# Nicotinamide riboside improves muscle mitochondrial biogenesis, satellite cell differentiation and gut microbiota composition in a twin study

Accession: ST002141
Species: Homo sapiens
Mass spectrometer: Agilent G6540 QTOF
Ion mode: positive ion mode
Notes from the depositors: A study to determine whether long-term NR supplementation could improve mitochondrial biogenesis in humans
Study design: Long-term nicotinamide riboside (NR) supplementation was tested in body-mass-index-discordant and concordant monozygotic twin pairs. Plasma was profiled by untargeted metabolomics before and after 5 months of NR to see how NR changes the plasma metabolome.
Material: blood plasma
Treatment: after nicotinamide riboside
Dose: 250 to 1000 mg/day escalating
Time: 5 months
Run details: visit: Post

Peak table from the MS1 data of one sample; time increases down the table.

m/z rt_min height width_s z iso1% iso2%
138.057 5.40 1.2e3 5 - - -
330.098 5.40 9.9e2 16 - - -
143.082 5.40 8.0e2 3 - - -
226.158 5.40 6.7e2 26 - - -
132.065 5.40 5.1e2 11 - - -
125.986 5.40 4.5e2 5 - - -
685.434 5.41 8.9e2 21 1 62 -
288.085 5.41 6.8e2 3 - - -
199.132 5.41 5.6e2 8 - - -
170.127 5.41 4.8e2 6 - - -
65.018 5.41 4.7e2 5 - - -
559.517 5.41 4.7e2 8 - - -
472.172 5.42 6.2e2 15 - - -
527.429 5.42 6.2e2 8 - - -
223.154 5.42 5.7e2 12 - - -
114.055 5.42 5.2e2 32 - - -
265.114 5.42 4.9e2 10 - - -
165.111 5.42 4.1e2 16 - - -
361.327 5.43 1.6e3 16 1 25 -
56.049 5.43 1.2e3 14 - - -
241.130 5.43 8.2e2 4 - - -
225.133 5.43 6.7e2 19 - - -
483.413 5.43 6.4e2 6 - - -
513.418 5.43 4.5e2 13 - - -
172.109 5.43 4.2e2 6 - - -
528.196 5.43 4.1e2 9 - - -
289.071 5.44 6.6e2 9 - - -
309.228 5.45 8.3e2 15 - - -
244.079 5.45 6.5e2 7 - - -
57.033 5.45 5.6e2 3 - - -
569.457 5.45 4.7e2 9 - - -
569.378 5.45 4.3e2 15 - - -
367.142 5.46 1.0e3 11 - - -
209.135 5.46 5.7e2 6 - - -
407.075 5.46 5.0e2 7 - - -
120.048 5.46 5.0e2 16 - - -
114.066 5.46 4.1e2 23 - - -
152.071 5.47 7.6e2 6 - - -
199.128 5.47 7.4e2 18 - - -
188.102 5.47 7.1e2 4 - - -
